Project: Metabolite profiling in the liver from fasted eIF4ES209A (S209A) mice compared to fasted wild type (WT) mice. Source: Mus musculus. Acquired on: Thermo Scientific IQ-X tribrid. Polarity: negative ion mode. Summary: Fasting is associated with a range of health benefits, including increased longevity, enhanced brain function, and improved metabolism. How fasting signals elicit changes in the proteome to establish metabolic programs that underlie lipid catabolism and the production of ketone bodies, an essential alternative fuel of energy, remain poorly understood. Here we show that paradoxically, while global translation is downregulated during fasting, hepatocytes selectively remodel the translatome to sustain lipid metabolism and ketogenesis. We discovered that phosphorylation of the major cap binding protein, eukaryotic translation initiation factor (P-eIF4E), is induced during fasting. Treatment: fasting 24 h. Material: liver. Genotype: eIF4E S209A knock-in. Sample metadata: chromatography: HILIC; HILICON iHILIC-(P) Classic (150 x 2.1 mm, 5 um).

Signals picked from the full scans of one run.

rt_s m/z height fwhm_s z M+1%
129 258.135 5.5e4 6 - -
129 338.173 5.0e4 7 - -
129 297.171 5.0e4 7 - -
129 319.140 4.8e4 9 - -
129 215.002 4.5e4 7 - -
129 170.095 3.8e4 7 - -
129 665.354 3.7e4 7 - -
129 379.141 3.6e4 10 - -
129 421.260 3.3e4 9 - -
129 337.166 2.5e4 7 - -
129 79.957 2.0e4 24 - -
131 619.289 2.2e5 6 - -
131 599.320 2.2e5 6 1 34
131 253.145 1.9e5 4 - -
131 251.104 1.7e5 6 - -
131 186.114 1.7e5 4 - -
131 389.182 1.7e5 4 - -
131 478.294 1.5e5 6 - -
131 294.601 1.4e5 6 - -
131 512.269 1.4e5 6 - -
131 423.275 1.4e5 12 1 23
131 524.278 1.4e5 7 - -
131 306.077 1.3e5 9 - -
131 498.290 1.3e5 6 - -
131 143.035 1.2e5 32 - -
131 272.169 1.1e5 4 - -
131 363.218 1.0e5 7 - -
131 378.242 9.9e4 7 - -
131 187.007 9.7e4 6 - -
131 476.278 9.7e4 6 - -
131 230.103 9.3e4 6 - -
131 581.267 8.9e4 6 - -
131 170.082 8.5e4 7 - -
131 84.045 8.3e4 4 - -
131 227.104 7.6e4 4 - -
131 215.111 7.4e4 7 - -
131 500.278 7.4e4 4 - -
131 349.202 7.2e4 6 - -
131 431.229 7.2e4 6 - -
131 88.988 6.4e4 10 - -
131 215.093 6.4e4 7 - -
131 188.072 6.2e4 4 - -
131 223.108 5.9e4 12 - -
131 415.234 5.5e4 7 - -
131 173.046 5.4e4 44 - -
131 285.171 5.2e4 6 - -
131 408.702 5.2e4 6 - -
131 273.171 5.2e4 6 - -
131 202.051 4.7e4 6 - -
131 172.991 4.7e4 7 - -
131 147.066 4.4e4 10 - -
131 661.359 4.3e4 6 - -
131 467.338 4.3e4 9 - -
131 328.122 3.9e4 4 - -
131 203.050 3.9e4 4 - -
131 175.098 3.8e4 7 - -
131 283.155 3.6e4 6 - -
131 136.892 3.6e4 16 - -
131 148.040 3.5e4 6 - -
131 869.571 3.3e4 12 - -
131 585.329 3.0e4 4 - -
131 817.543 2.9e4 24 - -
131 174.077 2.8e4 6 - -
131 208.065 2.7e4 4 - -
131 241.145 2.4e4 6 - -
131 124.007 2.4e4 12 - -
131 73.029 2.1e4 18 - -
131 325.156 2.1e4 12 - -
132 279.135 2.0e5 6 - -
132 186.077 1.9e5 6 - -
132 480.309 1.5e5 7 - -
132 559.276 1.2e5 4 - -
132 568.268 1.1e5 6 - -
132 308.099 9.4e4 4 - -
132 140.072 7.0e4 55 - -
132 544.268 6.4e4 6 - -
132 738.507 5.9e4 6 - -
132 209.093 5.6e4 4 - -
132 177.023 4.8e4 15 - -
132 330.176 4.7e4 6 - -
132 215.056 4.6e4 14 - -
132 524.300 4.3e4 6 - -
132 122.072 4.2e4 12 - -
132 194.869 3.8e4 13 - -
132 196.867 3.8e4 10 - -
132 789.526 3.8e4 4 - -
132 870.584 3.8e4 18 - -
132 799.560 3.7e4 15 - -
132 262.618 3.6e4 6 - -
132 105.936 3.5e4 22 - -
132 846.584 3.3e4 22 - -
132 282.098 3.1e4 9 - -
132 346.056 3.0e4 6 - -
132 204.124 3.0e4 4 - -
132 845.572 2.8e4 18 - -
132 110.036 2.8e4 21 - -
132 894.584 2.4e4 13 - -
135 175.061 4.9e4 6 - -
135 553.236 1.7e4 11 - -
137 297.615 4.9e4 14 2 43
137 227.056 2.8e4 6 - -
140 80.965 1.1e5 44 - -
140 178.881 1.0e5 9 - -
140 594.242 9.0e4 14 1 33
140 235.841 6.6e4 11 - -
140 162.903 6.4e4 9 - -
140 237.839 6.1e4 11 - -
140 180.879 4.5e4 8 - -
140 267.813 3.7e4 8 - -
140 269.811 3.2e4 8 - -
140 164.902 2.8e4 9 - -
141 205.036 5.2e4 11 - -
143 181.995 1.7e4 14 - -
143 239.837 1.5e4 9 - -
144 199.997 2.0e5 14 2 16
144 136.992 8.4e4 8 - -
144 279.996 3.9e4 11 - -
144 186.052 2.2e4 12 - -
144 154.026 1.7e4 14 - -
146 229.058 1.2e5 12 1 9
146 121.036 5.0e4 9 - -
146 227.997 1.4e4 11 - -
147 149.036 2.2e5 11 1 7
147 121.044 9.6e4 11 1 12
147 121.047 6.3e4 8 - -
147 121.048 2.5e4 8 - -
147 200.995 1.5e4 18 - -
147 121.050 1.5e4 8 - -
149 126.069 1.7e4 12 - -
150 339.088 5.8e4 15 1 15
150 253.145 2.5e4 14 - -
150 308.099 2.4e4 11 - -
150 603.315 2.1e4 31 - -
152 302.143 8.6e4 12 - -
152 296.083 2.7e4 17 - -
152 389.182 2.2e4 15 - -
152 194.087 1.4e4 14 - -
152 164.986 1.4e4 8 - -
153 137.036 2.2e5 11 1 6
153 145.087 6.3e4 12 - -
153 93.046 2.5e4 9 - -
153 294.602 1.9e4 12 2 35
153 257.078 1.7e4 12 - -
155 381.229 9.6e4 20 1 24
155 224.166 5.2e4 26 1 19
155 210.044 4.6e4 11 - -
155 103.036 4.1e4 6 - -
155 303.146 3.4e4 14 - -
155 98.061 2.5e4 12 - -
155 277.060 1.7e4 11 - -
155 159.045 1.5e4 12 - -
155 275.114 1.5e4 17 - -
156 241.083 1.4e5 11 1 10
156 100.023 1.0e5 12 - -
156 144.013 7.8e4 12 - -
156 203.035 7.6e4 12 - -
156 187.040 4.5e4 12 - -
156 221.046 2.7e4 12 - -
156 159.030 2.5e4 11 - -
156 158.046 1.9e4 14 - -
156 133.030 1.8e4 12 - -
156 189.056 1.8e4 12 - -
156 232.119 1.7e4 12 - -
156 206.029 1.6e4 12 - -
156 294.040 1.6e4 12 - -
158 125.036 1.1e5 14 - -
158 107.923 6.1e4 8 - -
158 215.073 3.2e4 8 - -
158 192.034 2.9e4 18 - -
158 112.972 2.5e4 6 - -
158 388.234 1.4e4 11 - -
160 217.119 1.4e5 14 1 10
160 75.009 9.4e4 9 - -
160 138.056 3.3e4 11 - -
160 222.044 3.1e4 12 - -
160 103.035 2.8e4 5 - -
160 136.040 1.8e4 9 - -
160 231.051 1.4e4 11 - -
161 162.023 1.6e5 9 1 9
161 103.004 5.3e4 9 - -
161 135.030 3.0e4 11 - -
161 318.113 2.3e4 9 - -
161 279.134 2.2e4 9 2 37
161 155.002 2.0e4 9 - -
161 559.276 1.7e4 11 - -
161 84.045 1.5e4 11 - -
163 151.051 2.2e5 9 1 7
163 84.951 1.4e5 8 - -
163 188.093 1.2e5 14 1 10
163 770.199 1.8e4 8 - -
163 417.119 1.6e4 9 - -
163 384.596 1.5e4 6 - -
163 261.088 1.4e4 9 - -
163 367.249 1.4e4 22 - -
164 204.067 1.6e5 8 1 11
164 233.103 8.2e4 11 1 10
164 97.030 2.8e4 9 - -
164 356.087 2.7e4 6 1 30
164 167.046 2.4e4 12 - -
164 246.153 1.9e4 11 - -
